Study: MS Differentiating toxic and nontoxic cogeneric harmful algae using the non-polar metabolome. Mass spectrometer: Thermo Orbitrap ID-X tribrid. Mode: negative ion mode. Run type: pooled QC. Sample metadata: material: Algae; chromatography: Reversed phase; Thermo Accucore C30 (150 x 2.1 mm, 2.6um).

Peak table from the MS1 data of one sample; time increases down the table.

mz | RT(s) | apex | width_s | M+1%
206.908 | 44 | 2.7e5 | 3 | -
502.918 | 44 | 2.6e5 | 8 | 43
408.934 | 44 | 1.9e5 | 5 | -
514.884 | 44 | 1.3e5 | 3 | -
266.925 | 44 | 7.9e5 | 6 | -
482.860 | 44 | 7.3e5 | 6 | 36
444.898 | 44 | 6.3e5 | 6 | 34
490.892 | 44 | 6.2e5 | 6 | 51
380.905 | 44 | 3.6e5 | 6 | -
586.810 | 44 | 2.6e5 | 4 | 54
380.844 | 44 | 2.6e5 | 4 | -
558.878 | 44 | 2.5e5 | 3 | 49
388.876 | 44 | 2.4e5 | 4 | 32
398.905 | 44 | 2.2e5 | 5 | -
512.887 | 44 | 2.0e5 | 3 | -
504.855 | 44 | 1.9e5 | 5 | -
594.842 | 44 | 1.7e5 | 4 | -
494.886 | 44 | 1.7e5 | 6 | -
596.839 | 44 | 1.6e5 | 5 | 52
266.865 | 44 | 1.6e5 | 4 | -
448.893 | 44 | 1.5e5 | 5 | -
438.864 | 44 | 1.5e5 | 4 | -
296.851 | 44 | 1.4e5 | 4 | -
492.829 | 44 | 1.3e5 | 4 | -
265.929 | 45 | 7.9e5 | 6 | 13
320.889 | 45 | 6.9e5 | 4 | 23
472.831 | 45 | 6.4e5 | 4 | -
480.863 | 45 | 6.0e5 | 6 | -
358.850 | 45 | 4.6e5 | 5 | 29
332.915 | 45 | 4.2e5 | 6 | 22
481.864 | 45 | 3.8e5 | 5 | -
470.834 | 45 | 3.6e5 | 4 | 50
215.033 | 45 | 3.5e5 | 6 | -
474.828 | 45 | 3.3e5 | 4 | 41
222.969 | 45 | 3.2e5 | 5 | -
434.869 | 45 | 3.2e5 | 5 | 37
462.802 | 45 | 2.9e5 | 4 | 38
289.949 | 45 | 2.6e5 | 5 | -
212.940 | 45 | 2.6e5 | 4 | -
208.906 | 45 | 2.3e5 | 5 | -
494.826 | 45 | 1.9e5 | 4 | -
540.819 | 45 | 1.7e5 | 4 | -
426.838 | 45 | 1.7e5 | 4 | -
152.973 | 45 | 1.6e5 | 4 | -
437.867 | 45 | 1.5e5 | 4 | -
372.873 | 45 | 1.4e5 | 4 | -
939.643 | 45 | 1.4e5 | 7 | -
298.849 | 45 | 1.4e5 | 5 | -
163.002 | 45 | 1.4e5 | 6 | -
475.160 | 45 | 1.4e5 | 4 | -
460.805 | 45 | 1.3e5 | 4 | -
294.953 | 45 | 1.3e5 | 6 | -
346.824 | 45 | 1.3e5 | 3 | -
400.902 | 45 | 1.2e5 | 4 | -
595.843 | 45 | 1.2e5 | 4 | -
370.876 | 45 | 6.1e5 | 6 | -
312.857 | 45 | 5.5e5 | 4 | 22
248.865 | 45 | 4.9e5 | 4 | 22
257.897 | 45 | 4.5e5 | 4 | -
310.860 | 45 | 4.1e5 | 4 | 33
206.908 | 45 | 3.7e5 | 3 | -
238.836 | 45 | 3.6e5 | 3 | -
356.852 | 45 | 3.6e5 | 5 | -
473.832 | 45 | 3.5e5 | 4 | -
269.892 | 45 | 3.4e5 | 4 | 25
302.828 | 45 | 2.5e5 | 3 | -
224.812 | 45 | 2.4e5 | 3 | -
348.821 | 45 | 2.4e5 | 4 | 31
331.918 | 45 | 1.9e5 | 6 | -
326.920 | 45 | 1.8e5 | 4 | -
222.815 | 45 | 1.8e5 | 3 | -
378.847 | 45 | 1.7e5 | 4 | -
342.943 | 45 | 1.6e5 | 6 | -
284.925 | 45 | 1.6e5 | 4 | -
357.853 | 45 | 1.6e5 | 4 | -
318.889 | 45 | 1.6e5 | 3 | -
584.813 | 45 | 1.5e5 | 5 | -
276.893 | 45 | 1.5e5 | 3 | -
300.831 | 45 | 1.5e5 | 3 | -
154.970 | 45 | 1.4e5 | 4 | -
288.820 | 45 | 1.3e5 | 4 | -
208.956 | 45 | 1.3e5 | 5 | -
182.870 | 45 | 1.3e5 | 4 | -
316.891 | 45 | 1.2e5 | 3 | -
304.826 | 45 | 1.2e5 | 3 | -
182.930 | 46 | 3.9e5 | 4 | -
243.099 | 46 | 2.8e5 | 10 | -
263.934 | 46 | 2.7e5 | 7 | -
165.940 | 46 | 2.2e5 | 6 | -
294.039 | 46 | 2.0e5 | 6 | -
324.883 | 46 | 1.9e5 | 4 | -
226.809 | 46 | 1.8e5 | 3 | -
502.857 | 46 | 1.8e5 | 4 | -
150.947 | 46 | 1.7e5 | 4 | -
548.851 | 46 | 1.6e5 | 4 | -
214.937 | 46 | 1.6e5 | 3 | -
191.922 | 46 | 1.5e5 | 3 | -
264.868 | 46 | 1.4e5 | 3 | -
172.841 | 46 | 1.3e5 | 3 | -
243.956 | 46 | 1.2e5 | 3 | -
201.951 | 46 | 1.2e5 | 4 | -
184.927 | 46 | 1.2e5 | 4 | -
297.871 | 46 | 1.2e5 | 4 | -
216.981 | 47 | 3.6e5 | 8 | -
209.962 | 47 | 2.6e5 | 6 | -
258.062 | 47 | 2.2e5 | 7 | -
310.070 | 47 | 2.0e5 | 6 | -
328.917 | 47 | 1.6e5 | 4 | -
233.928 | 47 | 1.4e5 | 4 | -
196.911 | 47 | 1.2e5 | 6 | -
371.877 | 47 | 1.7e5 | 4 | -
207.949 | 47 | 1.2e5 | 6 | -
264.052 | 48 | 2.7e5 | 4 | -
326.065 | 48 | 2.6e5 | 6 | -
266.044 | 48 | 2.6e5 | 7 | -
277.085 | 48 | 1.7e5 | 3 | -
325.087 | 48 | 1.6e5 | 4 | -
161.944 | 48 | 1.4e5 | 6 | -
388.937 | 48 | 7.6e5 | 9 | 28
379.153 | 48 | 7.1e5 | 7 | 28
296.078 | 48 | 7.0e5 | 4 | -
713.474 | 48 | 6.9e5 | 9 | 46
337.106 | 48 | 6.8e5 | 4 | -
323.090 | 48 | 6.7e5 | 5 | -
335.090 | 48 | 5.8e5 | 4 | -
365.101 | 48 | 5.3e5 | 5 | -
487.307 | 48 | 5.1e5 | 6 | -
500.921 | 48 | 5.0e5 | 4 | 40
377.101 | 48 | 4.2e5 | 6 | -
407.112 | 48 | 3.7e5 | 7 | -
279.064 | 48 | 3.7e5 | 5 | -
347.090 | 48 | 3.7e5 | 4 | -
309.075 | 48 | 3.3e5 | 3 | -
321.075 | 48 | 3.2e5 | 7 | -
295.096 | 48 | 3.1e5 | 4 | -
401.107 | 48 | 2.9e5 | 4 | -
327.041 | 48 | 2.7e5 | 4 | -
291.065 | 48 | 2.2e5 | 4 | -
305.116 | 48 | 2.2e5 | 3 | -
339.103 | 48 | 2.1e5 | 3 | -
317.080 | 48 | 1.7e5 | 2 | -
429.138 | 49 | 6.5e5 | 6 | -
391.116 | 49 | 6.4e5 | 4 | -
463.175 | 49 | 6.1e5 | 7 | -
437.159 | 49 | 5.8e5 | 7 | -
375.121 | 49 | 5.6e5 | 4 | -
423.143 | 49 | 5.6e5 | 8 | -
421.127 | 49 | 5.4e5 | 5 | -
361.106 | 49 | 5.1e5 | 4 | -
333.111 | 49 | 4.9e5 | 6 | -
381.132 | 49 | 4.8e5 | 6 | -
479.170 | 49 | 4.4e5 | 6 | -
395.148 | 49 | 3.9e5 | 8 | -
341.124 | 49 | 3.5e5 | 8 | -
279.101 | 49 | 3.3e5 | 4 | -
409.127 | 49 | 3.3e5 | 4 | -
309.111 | 49 | 3.2e5 | 6 | -
361.142 | 49 | 3.1e5 | 7 | -
291.101 | 49 | 3.0e5 | 3 | -
367.153 | 49 | 3.0e5 | 4 | -
477.154 | 49 | 2.8e5 | 7 | -
333.075 | 49 | 2.8e5 | 3 | -
491.170 | 49 | 2.8e5 | 7 | -
443.118 | 49 | 2.7e5 | 6 | -
299.114 | 49 | 2.5e5 | 7 | -
451.138 | 49 | 2.5e5 | 7 | -
499.144 | 49 | 2.5e5 | 5 | -
331.095 | 49 | 2.4e5 | 9 | -
375.158 | 49 | 2.3e5 | 7 | -
329.038 | 49 | 2.2e5 | 2 | -
415.122 | 49 | 2.0e5 | 5 | -
373.142 | 49 | 2.0e5 | 3 | -
391.134 | 49 | 2.0e5 | 5 | -
455.118 | 49 | 1.9e5 | 4 | -
335.108 | 49 | 1.8e5 | 4 | -
255.088 | 49 | 1.7e5 | 4 | -
339.121 | 49 | 1.6e5 | 3 | -
239.093 | 49 | 7.6e5 | 8 | -
419.148 | 49 | 7.4e5 | 6 | 24
283.119 | 49 | 7.2e5 | 7 | -
405.169 | 49 | 6.1e5 | 7 | -
155.865 | 49 | 6.1e5 | 7 | -
407.184 | 49 | 6.0e5 | 7 | -
423.179 | 49 | 6.0e5 | 10 | -
449.159 | 49 | 5.9e5 | 6 | -
435.143 | 49 | 5.7e5 | 6 | -
441.138 | 49 | 5.6e5 | 5 | -
315.145 | 49 | 5.6e5 | 8 | -
457.133 | 49 | 5.4e5 | 4 | -
343.139 | 49 | 5.2e5 | 8 | -
347.126 | 49 | 5.0e5 | 4 | -
443.154 | 49 | 5.0e5 | 6 | -
447.180 | 49 | 4.7e5 | 7 | -
353.137 | 49 | 4.6e5 | 5 | -
427.122 | 49 | 4.2e5 | 5 | -
471.149 | 49 | 4.0e5 | 6 | -
451.211 | 49 | 4.0e5 | 8 | -
411.161 | 49 | 3.9e5 | 5 | -
461.159 | 49 | 3.8e5 | 5 | -
471.185 | 49 | 3.8e5 | 2 | -
447.143 | 49 | 3.7e5 | 6 | -
305.080 | 49 | 3.7e5 | 7 | -
287.114 | 49 | 3.7e5 | 8 | -
369.155 | 49 | 3.7e5 | 8 | -
367.116 | 49 | 3.6e5 | 5 | -
481.185 | 49 | 3.6e5 | 8 | -
467.206 | 49 | 3.6e5 | 7 | -
455.154 | 49 | 3.5e5 | 5 | -
331.140 | 49 | 3.5e5 | 8 | -
533.217 | 49 | 3.5e5 | 10 | -
413.143 | 49 | 3.3e5 | 4 | -
253.109 | 49 | 3.3e5 | 7 | -
339.145 | 49 | 3.3e5 | 8 | -
433.127 | 49 | 3.2e5 | 4 | -
487.181 | 49 | 3.1e5 | 5 | -
439.123 | 49 | 3.1e5 | 4 | -
361.150 | 49 | 3.0e5 | 8 | -
399.127 | 49 | 3.0e5 | 3 | -
501.160 | 49 | 2.8e5 | 6 | -
465.154 | 49 | 2.7e5 | 5 | -
403.117 | 49 | 2.7e5 | 6 | -
439.175 | 49 | 2.7e5 | 9 | -
395.184 | 49 | 2.7e5 | 7 | -
417.132 | 49 | 2.7e5 | 6 | -
323.127 | 49 | 2.6e5 | 5 | -
363.085 | 49 | 2.6e5 | 3 | -
475.175 | 49 | 2.6e5 | 8 | -
425.159 | 49 | 2.6e5 | 7 | -
359.134 | 49 | 2.2e5 | 8 | -
413.106 | 49 | 2.2e5 | 6 | -
419.112 | 49 | 2.1e5 | 3 | -
337.142 | 49 | 2.1e5 | 4 | -
269.104 | 49 | 2.1e5 | 7 | -
289.085 | 49 | 2.0e5 | 3 | -
503.171 | 49 | 2.0e5 | 4 | -
499.219 | 49 | 2.0e5 | 3 | -
467.187 | 49 | 2.0e5 | 9 | -
457.170 | 49 | 2.0e5 | 4 | -
227.060 | 49 | 1.9e5 | 8 | -
437.140 | 49 | 1.8e5 | 3 | -
409.181 | 49 | 1.8e5 | 7 | -
463.138 | 49 | 1.8e5 | 4 | -
383.096 | 49 | 1.8e5 | 2 | -
435.161 | 49 | 1.8e5 | 3 | -
313.062 | 49 | 1.7e5 | 5 | -
451.156 | 49 | 1.6e5 | 3 | -
467.170 | 49 | 1.4e5 | 4 | -
297.135 | 50 | 7.0e5 | 8 | -
449.195 | 50 | 6.6e5 | 7 | -
485.165 | 50 | 6.4e5 | 5 | -
389.137 | 50 | 5.6e5 | 9 | -
451.175 | 50 | 5.5e5 | 6 | -
283.130 | 50 | 5.3e5 | 12 | -
493.186 | 50 | 4.6e5 | 7 | -
403.153 | 50 | 4.4e5 | 6 | -
479.206 | 50 | 4.4e5 | 8 | -
313.130 | 50 | 4.3e5 | 7 | -
295.119 | 50 | 4.2e5 | 9 | -
317.124 | 50 | 4.0e5 | 8 | -
363.158 | 50 | 4.0e5 | 7 | -
353.160 | 50 | 3.9e5 | 8 | -
437.195 | 50 | 3.9e5 | 6 | -
259.119 | 50 | 3.9e5 | 7 | -
469.170 | 50 | 3.9e5 | 5 | -
301.129 | 50 | 3.8e5 | 8 | -
505.186 | 50 | 3.3e5 | 8 | -
535.197 | 50 | 3.2e5 | 6 | -
317.160 | 50 | 3.2e5 | 6 | -
507.201 | 50 | 3.1e5 | 8 | -
377.173 | 50 | 3.0e5 | 8 | -
237.044 | 50 | 2.9e5 | 7 | -
173.435 | 50 | 2.8e5 | 14 | -
497.335 | 50 | 2.7e5 | 6 | -
337.124 | 50 | 2.7e5 | 6 | -
489.190 | 50 | 2.7e5 | 8 | -
357.069 | 50 | 2.6e5 | 6 | -
509.217 | 50 | 2.6e5 | 7 | -
427.159 | 50 | 2.5e5 | 6 | -
429.177 | 50 | 2.5e5 | 9 | -
527.176 | 50 | 2.5e5 | 6 | -
385.083 | 50 | 2.4e5 | 3 | -
515.176 | 50 | 2.4e5 | 5 | -
555.206 | 50 | 2.4e5 | 4 | -
381.169 | 50 | 2.4e5 | 5 | -
541.192 | 50 | 2.4e5 | 6 | -
393.114 | 50 | 2.4e5 | 6 | -
411.179 | 50 | 2.3e5 | 6 | -
513.160 | 50 | 2.3e5 | 6 | -
329.124 | 50 | 2.3e5 | 8 | -
425.176 | 50 | 2.3e5 | 4 | -
279.124 | 50 | 2.1e5 | 6 | -
289.130 | 50 | 2.1e5 | 8 | -
465.172 | 50 | 2.1e5 | 5 | -
549.212 | 50 | 2.0e5 | 8 | -
369.088 | 50 | 2.0e5 | 6 | -
565.242 | 50 | 2.0e5 | 9 | -
521.181 | 50 | 1.9e5 | 5 | -
403.161 | 50 | 1.9e5 | 7 | -
487.144 | 50 | 1.8e5 | 3 | -
557.185 | 50 | 1.8e5 | 4 | -
425.142 | 50 | 1.8e5 | 7 | -
407.166 | 50 | 1.8e5 | 4 | -
359.126 | 50 | 1.8e5 | 3 | -
433.089 | 50 | 1.8e5 | 4 | -
185.082 | 50 | 1.7e5 | 3 | -
405.057 | 50 | 1.5e5 | 4 | -
425.107 | 50 | 1.4e5 | 4 | -
371.171 | 50 | 6.2e5 | 7 | -
483.149 | 50 | 5.8e5 | 6 | -
435.180 | 50 | 5.8e5 | 8 | 30
477.190 | 50 | 5.1e5 | 7 | 44
499.181 | 50 | 5.1e5 | 6 | -
507.238 | 50 | 3.9e5 | 8 | -
355.072 | 50 | 3.6e5 | 6 | -
352.140 | 50 | 3.4e5 | 5 | -
467.154 | 50 | 3.3e5 | 4 | -
375.166 | 50 | 3.3e5 | 8 | -
443.193 | 50 | 3.3e5 | 7 | -
491.206 | 50 | 3.1e5 | 8 | -
453.190 | 50 | 3.1e5 | 7 | -
497.165 | 50 | 2.8e5 | 4 | -
385.150 | 50 | 2.8e5 | 8 | -
419.193 | 50 | 2.7e5 | 8 | -
465.227 | 50 | 2.7e5 | 8 | -
501.196 | 50 | 2.7e5 | 4 | -
495.201 | 50 | 2.6e5 | 4 | -
519.201 | 50 | 2.5e5 | 9 | -
323.150 | 50 | 2.4e5 | 9 | -
195.103 | 50 | 2.3e5 | 7 | -
523.196 | 50 | 2.3e5 | 6 | -
517.230 | 50 | 2.3e5 | 6 | -
537.248 | 50 | 2.3e5 | 4 | -
551.228 | 50 | 2.2e5 | 9 | -
529.229 | 50 | 2.2e5 | 6 | -
517.186 | 50 | 2.2e5 | 7 | -
481.222 | 50 | 2.0e5 | 3 | -
459.180 | 50 | 2.0e5 | 7 | -
315.108 | 50 | 1.9e5 | 5 | -
381.150 | 50 | 1.9e5 | 7 | -
571.201 | 50 | 1.9e5 | 4 | -
397.112 | 50 | 1.9e5 | 4 | -
509.254 | 50 | 1.9e5 | 4 | -
485.202 | 50 | 1.9e5 | 3 | -
466.194 | 50 | 1.9e5 | 10 | -
451.192 | 50 | 1.8e5 | 7 | -
187.083 | 50 | 1.8e5 | 6 | -
459.149 | 50 | 1.8e5 | 5 | -
370.151 | 50 | 1.6e5 | 4 | -
203.799 | 50 | 1.6e5 | 5 | -
561.247 | 50 | 1.5e5 | 9 | -
399.091 | 50 | 1.4e5 | 4 | -
283.155 | 51 | 5.9e5 | 8 | -
433.164 | 51 | 4.8e5 | 7 | -
387.166 | 51 | 4.2e5 | 8 | -
523.233 | 51 | 3.9e5 | 7 | -
543.207 | 51 | 3.7e5 | 6 | -
521.217 | 51 | 3.7e5 | 8 | -
493.222 | 51 | 3.6e5 | 7 | -
501.235 | 51 | 3.3e5 | 8 | -
535.233 | 51 | 3.1e5 | 8 | -
689.404 | 51 | 3.0e5 | 7 | -
355.140 | 51 | 3.0e5 | 9 | -
513.235 | 51 | 2.7e5 | 9 | -
473.204 | 51 | 2.6e5 | 9 | -
411.127 | 51 | 2.6e5 | 4 | -
239.761 | 51 | 2.6e5 | 4 | -
417.169 | 51 | 2.4e5 | 8 | -
511.181 | 51 | 2.2e5 | 4 | -
351.158 | 51 | 2.2e5 | 8 | -
285.098 | 51 | 2.2e5 | 5 | -
445.164 | 51 | 2.2e5 | 11 | -
365.174 | 51 | 2.2e5 | 4 | -
503.206 | 51 | 2.2e5 | 9 | -
213.113 | 51 | 2.0e5 | 6 | -
543.246 | 51 | 1.9e5 | 9 | -
573.254 | 51 | 1.6e5 | 8 | -
473.165 | 51 | 1.6e5 | 4 | -
397.083 | 51 | 1.4e5 | 5 | -
205.840 | 52 | 5.1e5 | 7 | -
297.171 | 52 | 5.0e5 | 9 | -
271.119 | 52 | 4.9e5 | 8 | -
207.837 | 52 | 4.7e5 | 8 | -
401.182 | 52 | 4.7e5 | 8 | -
357.155 | 52 | 4.6e5 | 8 | -
173.030 | 52 | 4.5e5 | 7 | -
273.135 | 52 | 4.3e5 | 7 | -
288.937 | 52 | 4.2e5 | 8 | -
431.148 | 52 | 4.2e5 | 8 | -
505.222 | 52 | 4.0e5 | 7 | -
417.177 | 52 | 4.0e5 | 8 | -
227.129 | 52 | 3.6e5 | 7 | -
383.171 | 52 | 3.4e5 | 8 | -
447.224 | 52 | 2.8e5 | 8 | -
527.213 | 52 | 2.5e5 | 5 | -
577.242 | 52 | 2.5e5 | 8 | -
215.093 | 52 | 2.5e5 | 7 | -
265.109 | 52 | 2.3e5 | 7 | -
241.108 | 52 | 2.3e5 | 9 | -
201.113 | 52 | 2.3e5 | 7 | -
311.114 | 52 | 2.2e5 | 8 | -
